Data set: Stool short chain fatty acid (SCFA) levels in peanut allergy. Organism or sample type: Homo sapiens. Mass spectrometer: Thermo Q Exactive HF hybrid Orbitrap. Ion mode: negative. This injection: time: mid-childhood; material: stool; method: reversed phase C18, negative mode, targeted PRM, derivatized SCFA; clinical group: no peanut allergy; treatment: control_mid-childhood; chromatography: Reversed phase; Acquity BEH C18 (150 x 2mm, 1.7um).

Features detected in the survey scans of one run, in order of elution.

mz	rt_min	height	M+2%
162.9329	5.18	6.2e3	-
218.8681	5.18	6.0e3	-
397.9729	5.19	2.3e4	-
254.8925	5.19	1.7e4	-
461.0250	5.19	1.0e4	-
379.0208	5.19	9.5e3	-
399.9700	5.19	7.9e3	-
394.0406	5.19	7.4e3	-
311.8755	5.19	6.9e3	-
191.8674	5.19	6.7e3	-
233.0045	5.19	5.9e3	-
377.0598	5.19	1.3e4	-
420.2739	5.19	9.9e3	-
315.8339	5.19	8.1e3	-
167.0556	5.19	8.0e3	-
219.0086	5.19	6.6e3	-
391.0228	5.19	6.3e3	-
197.0566	5.19	8.5e3	-
168.9056	5.19	6.9e3	-
173.9958	5.19	5.6e3	-
184.9181	5.20	1.3e4	-
272.9215	5.20	9.3e3	-
252.9969	5.20	7.8e3	-
212.9108	5.20	7.7e3	-
397.8267	5.20	6.3e3	-
222.9157	5.20	6.0e3	-
191.9297	5.20	5.9e3	-
317.8309	5.20	5.8e3	-
256.8900	5.20	1.3e4	-
295.2050	5.20	6.8e3	-
261.8138	5.20	6.1e3	-
309.9140	5.20	5.8e3	-
336.8915	5.20	5.7e3	-
225.8461	5.20	5.6e3	-
235.9897	5.21	2.1e4	-
207.9841	5.21	1.0e4	-
228.9030	5.21	7.8e3	-
174.9965	5.21	7.5e3	-
359.8719	5.21	7.2e3	-
222.9111	5.21	8.9e3	-
369.8617	5.21	5.9e3	-
263.0012	5.22	1.2e4	-
264.8597	5.22	7.6e3	-
186.8923	5.22	7.5e3	-
222.8992	5.22	6.5e3	-
410.8134	5.22	6.3e3	-
193.8153	5.22	5.8e3	-
285.9274	5.22	5.7e3	-
272.0353	5.22	8.2e3	-
227.9129	5.22	8.1e3	-
182.9769	5.22	5.9e3	-
242.8875	5.22	5.8e3	-
357.0850	5.23	8.9e3	-
236.9123	5.23	7.4e3	-
237.8881	5.23	6.7e3	-
171.0270	5.23	5.8e3	-
199.9361	5.23	7.0e3	-
256.9555	5.23	6.3e3	-
194.8555	5.24	1.0e4	-
174.8283	5.24	7.5e3	-
175.9413	5.24	5.7e3	-
326.9043	5.25	7.9e3	-
152.9777	5.25	7.4e3	-
291.8751	5.25	6.5e3	-
220.9501	5.25	5.8e3	-
360.1057	5.25	2.2e4	-
261.0634	5.25	8.8e3	-
317.8311	5.25	6.0e3	-
359.8534	5.25	5.8e3	-
240.8710	5.26	6.8e3	-
319.8102	5.26	6.7e3	-
357.8581	5.26	6.0e3	-
429.8605	5.26	5.8e3	-
237.9077	5.26	6.4e3	-
368.8904	5.26	5.9e3	-
184.9182	5.26	8.7e3	-
194.9056	5.26	7.6e3	-
191.9312	5.26	7.0e3	-
174.8283	5.26	6.2e3	-
350.0614	5.27	7.0e3	-
259.8827	5.27	5.8e3	-
281.0260	5.27	5.8e3	-
237.0356	5.27	5.7e3	-
316.8494	5.27	5.7e3	-
166.9262	5.28	6.3e3	-
266.9244	5.28	6.1e3	-
161.9251	5.28	5.8e3	-
369.9064	5.28	5.7e3	-
211.9925	5.29	6.0e3	-
294.1103	5.29	2.4e4	-
235.8634	5.29	1.7e4	-
283.9299	5.29	6.3e3	-
186.9337	5.29	6.0e3	-
235.9899	5.30	2.1e4	-
433.8723	5.30	1.0e4	-
207.9844	5.30	9.8e3	-
225.0620	5.30	8.5e3	-
195.9274	5.30	7.2e3	-
362.9418	5.30	6.4e3	-
411.8557	5.30	6.0e3	-
358.8109	5.30	5.7e3	-
198.9224	5.31	1.2e4	-
174.9968	5.31	7.0e3	-
166.8940	5.31	6.5e3	-
311.8755	5.31	8.6e3	-
456.2509	5.31	7.3e3	-
288.9371	5.31	6.7e3	-
218.8681	5.31	5.8e3	-
236.8876	5.32	7.5e3	-
318.8755	5.32	6.2e3	-
172.8315	5.32	7.7e3	-
191.9312	5.32	6.3e3	-
272.9252	5.32	6.1e3	-
220.9500	5.33	6.9e3	-
264.8897	5.33	6.4e3	-
251.0152	5.33	6.3e3	-
263.1042	5.33	7.7e3	-
261.8801	5.33	5.9e3	-
265.9512	5.34	9.5e3	-
259.8828	5.34	6.5e3	-
186.9337	5.34	5.7e3	-
235.9902	5.34	2.0e4	-
207.9839	5.34	9.8e3	-
259.8975	5.34	8.3e3	-
197.0429	5.34	7.3e3	-
174.9968	5.34	6.9e3	-
222.8992	5.34	6.3e3	-
241.1084	5.35	6.6e3	-
166.9262	5.35	6.1e3	-
239.1291	5.35	6.0e3	-
187.0067	5.35	3.0e4	-
249.9424	5.35	6.2e3	-
304.0904	5.36	1.4e4	-
238.0833	5.36	8.9e3	-
156.9246	5.36	7.3e3	-
222.9063	5.36	6.0e3	-
331.1094	5.36	1.1e4	-
301.0715	5.36	8.5e3	-
227.1289	5.36	7.3e3	-
175.8256	5.37	6.5e3	-
283.9298	5.37	6.5e3	-
172.0974	5.37	9.6e3	-
175.1162	5.37	9.3e3	-
328.0906	5.38	6.7e3	-
313.8725	5.38	5.8e3	-
388.9425	5.38	7.2e3	-
283.0876	5.38	7.1e3	-
221.0043	5.38	6.1e3	-
359.8533	5.39	7.1e3	-
358.8204	5.39	6.4e3	-
219.0086	5.39	6.2e3	-
358.0414	5.39	7.9e3	-
386.9447	5.40	1.0e4	-
231.8539	5.40	6.6e3	-
179.0345	5.40	6.4e3	-
362.9417	5.40	6.4e3	-
235.9907	5.40	2.0e4	-
345.8649	5.40	7.0e3	-
207.9844	5.41	9.5e3	-
174.9969	5.41	6.7e3	-
429.8604	5.41	6.6e3	-
291.8751	5.41	5.8e3	-
332.9328	5.41	7.9e3	-
252.9968	5.41	7.4e3	-
191.9313	5.41	6.6e3	-
353.8573	5.41	6.2e3	-
256.9555	5.42	6.3e3	-
235.8618	5.43	2.0e4	-
200.9978	5.43	7.0e3	-
233.8564	5.43	7.0e3	-
333.9385	5.43	6.8e3	-
317.0071	5.44	8.9e3	-
217.0129	5.44	5.6e3	-
207.0120	5.45	8.0e3	-
317.8310	5.45	7.2e3	-
187.0384	5.46	6.6e3	-
309.9139	5.46	6.1e3	-
384.9101	5.46	1.1e4	-
236.8875	5.46	5.9e3	-
272.9253	5.46	5.7e3	-
342.0041	5.46	1.8e4	-
394.9387	5.46	1.6e4	-
338.0613	5.46	1.5e4	-
348.9331	5.46	8.9e3	-
360.0435	5.46	8.1e3	-
396.9359	5.46	7.8e3	-
429.8605	5.46	7.6e3	-
363.8701	5.46	6.9e3	-
152.0458	5.46	6.7e3	-
234.7617	5.47	2.9e4	-
235.9905	5.47	2.1e4	-
386.9072	5.47	1.3e4	-
322.0357	5.47	1.1e4	-
436.9783	5.47	1.1e4	-
322.0450	5.47	1.0e4	-
236.7590	5.47	9.3e3	-
219.0087	5.47	7.7e3	-
174.9968	5.47	7.4e3	-
169.0501	5.47	7.3e3	-
354.0264	5.47	7.2e3	-
